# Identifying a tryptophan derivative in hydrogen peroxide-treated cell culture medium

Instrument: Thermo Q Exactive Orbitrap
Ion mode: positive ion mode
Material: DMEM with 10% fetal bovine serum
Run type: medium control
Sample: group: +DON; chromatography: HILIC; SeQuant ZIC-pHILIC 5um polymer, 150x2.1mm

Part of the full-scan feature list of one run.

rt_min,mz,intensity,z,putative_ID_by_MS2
9.33,244.0937,8.8e5,1,
9.38,136.0755,6.6e6,1,C8H10NO+
9.38,147.0438,8.8e5,1,
9.38,127.0760,8.3e5,-,
9.38,156.0740,6.1e5,-,
9.38,182.0357,4.2e5,1,
9.41,192.1078,4.8e7,1,
9.41,182.0808,4.6e7,1,
9.41,165.0543,6.8e6,1,
9.41,174.0845,6.6e6,-,
9.41,145.0993,6.2e6,-,
9.41,191.1047,3.1e6,-,
9.41,123.0440,2.4e6,1,
9.41,130.0675,2.0e6,-,
9.41,119.0493,1.2e6,-,
9.41,91.0547,8.2e5,1,
9.41,98.0782,5.3e5,-,
9.43,214.0900,1.2e6,-,
9.43,204.0626,4.3e5,-,
9.51,198.0885,1.1e7,1,
9.53,100.1125,6.8e5,1,
9.56,162.1121,8.4e6,1,C7H16NO3+
9.58,234.0765,1.5e6,-,
9.60,146.1173,7.5e6,1,C7H16NO2+
9.65,104.0709,1.4e6,1,
9.67,123.0405,6.9e5,-,
9.67,139.0178,6.1e5,-,
9.81,165.0879,5.8e5,-,
9.83,203.0522,1.7e6,1,
9.93,188.0348,4.3e6,1,
9.97,166.0529,3.5e7,1,
9.97,149.0265,2.1e6,1,
10.00,172.0666,4.0e6,-,
10.02,213.0153,7.5e5,1,
10.11,205.0679,8.2e5,1,
10.14,213.0978,9.9e5,-,
10.18,282.1175,5.1e6,1,
10.18,287.1279,1.2e6,1,
10.18,256.1141,1.1e6,1,
10.18,252.1072,8.6e5,1,
10.18,199.1801,7.9e5,-,
10.28,169.1332,1.3e6,1,
10.28,177.0877,1.1e6,-,
10.28,168.0765,9.8e5,1,
10.33,274.0913,6.0e5,1,
10.36,310.1124,2.1e6,1,
10.36,292.1018,4.8e5,1,
10.43,185.1645,4.6e6,1,
10.43,211.1437,8.2e5,1,
10.50,177.0432,1.8e6,-,
10.50,179.0402,1.8e6,-,
10.53,122.0812,3.4e6,1,
10.53,212.1752,2.4e6,1,
10.53,440.0599,4.4e5,-,
10.56,124.9997,9.3e5,-,
10.62,258.0318,4.4e6,1,
10.62,113.1075,1.2e6,-,
10.65,261.6037,9.8e5,-,
10.65,551.0600,5.5e5,-,
10.65,181.0372,5.0e5,-,
10.65,285.0459,4.4e5,-,
10.68,515.2116,4.4e6,1,C16H41N2O12P2+
10.68,184.0729,4.3e6,1,C5H15NO4P+
10.68,258.3345,1.8e6,-,
10.68,257.8822,1.7e6,-,
10.68,338.0491,1.5e6,-,
10.68,340.0462,1.0e6,-,
10.68,553.0573,6.8e5,-,
10.68,86.0969,4.4e5,-,
10.70,258.1091,8.0e8,1,C8H21NO6P+
10.70,104.1072,1.1e7,1,
10.70,711.0682,6.0e6,1,
10.70,262.1019,3.7e6,2,
10.70,717.0593,3.0e6,1,
10.70,709.0711,2.8e6,1,
10.70,284.1055,2.1e6,1,
10.70,124.9998,1.3e6,-,
10.70,446.0524,7.2e5,-,
10.70,554.0557,6.8e5,-,
10.70,444.0554,5.4e5,1,
10.70,283.1093,5.0e5,-,
10.70,550.0615,4.9e5,-,
10.72,713.0652,7.4e6,1,
10.72,552.0585,7.8e5,-,
10.72,707.0742,7.0e5,-,
10.72,336.0521,6.5e5,-,
10.72,98.9846,4.5e5,-,
10.74,170.1648,3.3e6,1,
10.74,258.1874,1.5e6,-,
10.74,259.0376,5.2e5,-,
10.74,555.0537,4.2e5,-,
10.77,362.0825,4.0e6,1,
10.77,336.0862,3.7e6,1,
10.77,132.1039,1.6e6,-,
10.77,361.0862,1.0e6,-,
10.77,389.1782,5.2e5,-,
10.79,132.0485,1.4e6,-,
10.79,269.0939,8.8e5,2,
10.82,314.1449,4.9e6,1,
10.82,133.0737,1.4e6,-,
10.82,280.0911,1.3e6,-,
10.82,440.0597,6.4e5,-,
10.84,132.0765,1.6e8,1,
10.84,120.0655,6.3e7,1,
10.84,125.0759,1.9e7,-,
10.84,102.0552,9.9e6,1,
10.84,74.0606,6.0e6,1,
10.84,332.5607,7.5e5,2,
10.84,124.0727,5.0e5,-,
10.84,170.0572,4.9e5,-,
10.87,107.0657,2.4e6,-,
10.87,132.0492,1.9e6,1,
10.87,78.0677,1.3e6,-,
10.87,120.0900,6.1e5,-,
10.87,318.1284,5.2e5,1,
10.90,327.1396,1.3e6,1,
10.90,90.0918,1.3e6,-,
10.90,198.0966,1.1e6,1,
10.92,134.0823,1.7e7,1,
10.92,212.0944,1.4e7,-,
10.92,158.1536,2.0e6,1,
10.92,87.0743,8.7e5,-,
10.97,94.0624,1.9e7,-,
10.97,90.0554,1.5e7,1,
10.97,149.0231,1.5e6,1,C8H5O3+
10.97,93.0655,8.4e5,-,
11.04,110.0715,4.6e6,1,C5H8N3+
11.04,203.0520,2.9e6,1,
11.04,238.0913,1.3e6,1,
11.04,260.0730,7.2e5,1,
11.04,268.1016,6.9e5,1,
11.06,165.0875,8.2e7,1,
11.06,156.0764,3.6e7,1,histidine; C6H9N3O2 [M+H]+
11.06,118.0792,1.1e7,-,
11.06,164.0845,3.6e6,-,
11.06,164.0908,1.3e6,-,
11.06,178.0582,6.9e5,1,
11.06,104.0709,5.5e5,-,
11.06,89.0684,4.8e5,-,
11.11,187.0694,2.2e6,-,
11.11,165.1262,9.2e5,-,
11.11,234.0762,5.3e5,-,
11.13,146.0922,2.3e6,-,
11.13,152.0581,1.6e6,-,
11.17,152.0601,1.8e6,-,
11.17,152.1946,9.2e5,-,
11.17,196.0563,5.5e5,-,
11.17,135.1517,5.1e5,-,
11.20,174.0747,1.5e7,-,
11.20,135.0945,2.4e6,-,
11.20,190.0485,8.9e5,-,
11.20,156.0645,6.7e5,-,
11.20,88.0731,6.6e5,-,
11.22,152.0927,4.1e8,1,
11.22,151.0897,1.6e7,-,
11.22,176.0927,9.9e6,1,
11.22,147.0762,8.3e6,1,Glutamine; C5H10N2O3 [M+H]+
11.22,135.0379,2.6e6,-,
11.22,135.0957,1.7e6,-,
11.22,325.1598,1.2e6,-,
11.22,150.0865,8.9e5,-,
11.22,88.0736,4.5e5,-,
11.25,135.0664,2.2e8,1,
11.25,88.0583,4.7e7,-,
11.25,134.0633,8.1e6,-,
11.25,152.0583,4.7e6,-,
11.25,105.0846,4.5e6,-,
11.25,130.0498,3.9e6,1,C5H8NO3+
11.25,153.0896,2.5e6,-,
11.25,152.1281,1.4e6,-,
11.25,303.1780,1.2e6,-,
11.25,87.0550,1.1e6,-,
11.25,136.0635,7.4e5,-,
11.25,363.1796,4.2e5,-,
11.28,135.0374,2.2e6,-,
11.28,134.9806,4.7e5,-,
11.31,126.0219,3.6e6,-,
11.38,149.0636,4.5e6,-,
11.38,133.0599,3.0e6,-,
11.38,136.0635,2.4e6,-,
11.38,106.0687,2.3e6,-,
11.38,89.0553,1.9e6,-,
11.38,86.0516,1.9e6,-,
11.38,153.0419,9.0e5,-,
11.38,84.0449,7.8e5,-,
11.38,132.0564,5.0e5,-,
11.38,104.0620,4.6e5,-,
11.41,153.0768,7.8e7,-,
11.41,151.0703,1.9e7,1,
11.41,154.0738,1.8e7,-,
11.41,148.0602,1.1e7,-,glutamic acid; C5H9NO4 [M+H]+
11.41,150.0670,4.3e6,-,
11.41,90.0554,1.5e6,-,
11.41,85.0483,5.7e5,-,
11.41,131.0532,5.5e5,-,
11.44,184.1176,6.5e6,1,
11.44,184.2084,1.3e6,-,
11.44,153.1107,8.1e5,-,
11.44,153.0429,6.9e5,-,
11.47,183.9362,1.1e6,-,
11.47,183.9829,4.5e5,-,
11.49,184.0727,6.9e8,1,
11.49,98.9846,8.3e5,-,
11.51,367.1380,4.3e7,1,
11.51,124.9999,2.6e6,-,
11.51,86.0969,2.0e6,1,
11.51,185.0702,1.6e6,-,
11.51,395.1600,9.2e5,1,
11.51,104.1073,4.5e5,-,
11.54,262.0498,1.8e7,1,
11.54,184.0263,4.8e6,1,
11.54,427.1050,4.8e6,1,
11.54,389.1201,1.2e6,1,
11.54,550.2040,5.8e5,-,
11.54,263.0493,5.6e5,-,
11.58,184.1181,5.8e6,1,
11.58,206.0547,4.4e6,-,
11.58,104.0709,1.2e6,-,
11.65,184.0283,2.9e6,1,
11.65,560.0778,6.3e5,1,
11.70,139.0550,5.7e6,-,
11.72,138.0580,1.9e6,-,
11.72,92.0469,5.3e5,-,
11.72,134.0447,5.3e5,-,
11.79,76.0399,1.4e7,1,
11.79,216.0625,8.4e6,1,
11.79,79.0436,2.6e6,-,
11.79,399.1280,8.6e5,1,
11.79,118.0383,5.4e5,-,
11.81,238.0443,1.1e6,1,
11.81,301.1261,7.1e5,1,
11.81,118.0842,6.7e5,1,
11.83,118.0612,5.6e7,1,C3H8N3O2+
11.83,165.0876,1.3e7,-,
11.83,156.0765,5.5e6,-,histidine; C6H9N3O2 [M+H]+
11.83,329.1478,6.3e5,1,
11.83,119.0582,5.0e5,-,
11.86,184.0288,9.5e5,-,
11.90,106.0501,1.5e7,1,C3H7NO3 [M+H]+
11.90,110.0572,7.4e6,1,
11.90,83.0609,1.2e6,1,
11.90,88.0398,7.9e5,-,
11.92,118.0792,1.4e6,-,
11.99,212.0426,3.1e6,1,
11.99,315.0578,1.3e6,1,
11.99,176.1027,6.3e5,1,
12.13,365.1044,1.0e6,1,
12.15,399.1436,4.5e5,-,
12.24,196.0392,6.3e5,1,
12.24,192.0321,6.0e5,1,
12.61,106.0866,3.2e6,1,
12.66,335.0729,7.9e5,1,
12.94,315.1292,5.7e5,1,
13.17,203.0521,4.4e6,1,
13.17,74.0970,2.9e6,1,
13.17,234.0765,1.3e6,-,
13.17,584.0880,8.5e5,1,
13.17,244.0785,6.2e5,1,
13.35,104.1261,5.5e5,-,
13.35,104.0875,4.5e5,-,
13.42,104.0878,8.8e5,-,
13.45,337.1706,2.4e6,1,
13.47,347.1789,3.3e6,1,
13.51,104.0881,1.1e6,1,
13.53,309.1645,1.3e6,1,
13.56,104.1071,9.7e7,1,
13.56,317.1788,7.0e5,1,
13.58,436.1179,7.1e5,1,
13.58,432.1109,5.5e5,1,
13.62,104.1265,1.2e6,1,
14.01,104.0711,7.5e5,1,
14.21,83.0609,5.6e5,-,
14.24,312.0989,2.4e6,1,
14.24,311.0957,1.1e6,2,
14.24,623.1918,1.0e6,1,
14.24,213.0978,9.0e5,-,
14.24,309.5907,8.1e5,2,
14.24,171.1125,7.4e5,-,
14.24,214.0903,5.4e5,1,
14.24,621.1852,4.4e5,1,
14.65,133.0276,2.2e6,-,
14.65,248.0210,1.1e6,-,
14.69,144.9819,2.6e6,1,
14.80,104.1073,7.2e6,1,
15.03,165.0877,9.7e5,-,
15.03,156.0766,4.3e5,-,
15.05,104.0709,7.1e5,-,
15.17,258.1095,8.7e5,1,
15.17,152.0930,4.4e5,-,
16.09,100.1124,1.3e6,1,
16.09,258.1095,4.7e5,-,
16.58,164.0665,7.5e5,-,
17.46,133.0970,1.9e6,1,
17.46,116.0707,1.5e6,1,C5H10NO2+
17.99,161.1281,1.0e6,-,C7H17N2O2+
18.13,246.1806,2.0e6,1,C11H24N3O3+
18.61,234.0765,7.0e5,-,
18.63,137.0708,6.8e5,1,
19.05,147.1125,1.1e7,1,
19.05,130.0861,3.8e6,1,
19.05,169.0944,5.0e5,1,
19.07,155.1266,7.3e6,-,
19.07,137.1032,2.0e6,-,
19.07,84.0813,9.4e5,1,
19.12,90.0950,9.0e5,-,
20.03,175.1185,2.6e7,1,
20.05,184.1299,4.8e5,-,
20.16,185.1267,3.8e7,-,
20.16,184.1237,1.6e6,-,
20.18,139.0176,1.0e6,-,
20.25,123.0403,1.4e6,1,
23.00,157.1697,8.3e5,1,
23.09,97.9917,6.0e5,-,
23.12,300.6444,4.7e5,-,
23.14,143.0394,5.8e5,-,
24.26,234.0765,9.0e5,1,
24.39,128.9803,1.9e6,-,
24.46,128.9800,2.7e6,-,
24.50,128.8736,6.7e5,-,
24.56,234.8508,5.7e5,-,
24.56,168.9052,5.3e5,-,
24.56,707.8098,4.9e5,-,
24.56,581.8365,4.6e5,-,
24.60,526.8818,1.2e7,1,
24.60,424.8630,5.5e6,-,
24.60,570.8457,4.5e6,1,
24.60,778.8284,3.1e6,1,
24.60,274.9349,3.1e6,1,
24.60,508.8454,2.4e6,-,
24.60,758.8191,1.9e6,1,
24.60,674.8369,1.8e6,-,
24.60,968.7745,1.6e6,1,
24.60,842.8013,1.5e6,1,
24.60,705.8370,1.5e6,-,
24.60,747.8281,1.3e6,-,
24.60,926.7832,1.3e6,1,
24.60,643.8369,1.3e6,-,
24.60,685.8279,1.3e6,1,
24.60,822.7920,1.2e6,1,
24.60,621.8550,1.2e6,-,
24.60,811.8008,1.1e6,1,
24.60,590.8547,1.0e6,-,
24.60,698.7916,1.0e6,1,
24.60,906.7745,9.6e5,-,
24.60,895.7834,8.5e5,1,
24.60,128.8732,8.4e5,-,
24.60,915.7921,8.3e5,1,
24.60,937.7742,7.2e5,1,
24.60,957.7831,6.6e5,1,
24.60,129.0327,6.3e5,-,
24.60,801.3121,4.9e5,2,
24.60,465.8849,4.8e5,-,
24.60,665.8187,4.6e5,-,
24.60,804.7554,4.2e5,-,
24.63,128.9533,2.6e8,-,
24.63,234.9171,6.4e7,-,
24.63,168.9455,5.0e7,1,
24.63,274.9092,3.7e7,1,
24.63,296.9172,2.2e7,-,
24.63,380.8990,1.6e7,1,
24.63,548.8637,8.9e6,1,
24.63,446.8450,7.5e6,1,
24.63,632.8460,7.4e6,1,
24.63,486.8634,7.2e6,1,
24.63,694.8462,5.1e6,1,
24.63,208.9379,4.8e6,-,
24.63,800.8103,4.8e6,1,
24.63,252.9275,4.2e6,1,
24.63,486.8376,3.8e6,1,
24.63,106.9718,3.4e6,-,
24.63,884.7924,3.3e6,1,
24.63,552.8091,3.2e6,1,
24.63,442.8996,3.0e6,1,
24.63,530.8273,1.7e6,1,
24.63,862.8106,1.7e6,1,
24.63,130.9575,1.6e6,-,
24.63,663.8460,1.6e6,1,
24.63,946.7927,1.4e6,1,
24.63,614.8095,1.3e6,1,
24.63,769.8098,1.3e6,1,
24.63,789.8192,1.1e6,1,
24.63,592.8018,1.0e6,1,
24.63,579.8639,7.2e5,-,
24.63,696.8186,7.2e5,1,
24.63,169.9796,6.9e5,-,
24.63,979.7649,6.8e5,-,
24.63,720.7734,6.4e5,1,
24.63,559.8547,6.2e5,1,
24.63,782.7738,5.3e5,-,
24.63,541.8182,4.8e5,-,
24.63,864.7828,4.7e5,1,
24.63,843.3027,4.6e5,-,
24.67,318.8991,2.2e7,1,
24.67,340.8810,1.9e7,1,
24.67,402.8812,1.1e7,1,
24.67,380.8734,1.0e7,1,
24.67,716.8280,6.1e6,1,
24.67,358.9173,5.1e6,1,
24.67,610.8641,5.1e6,1,
24.67,654.8279,3.2e6,1,
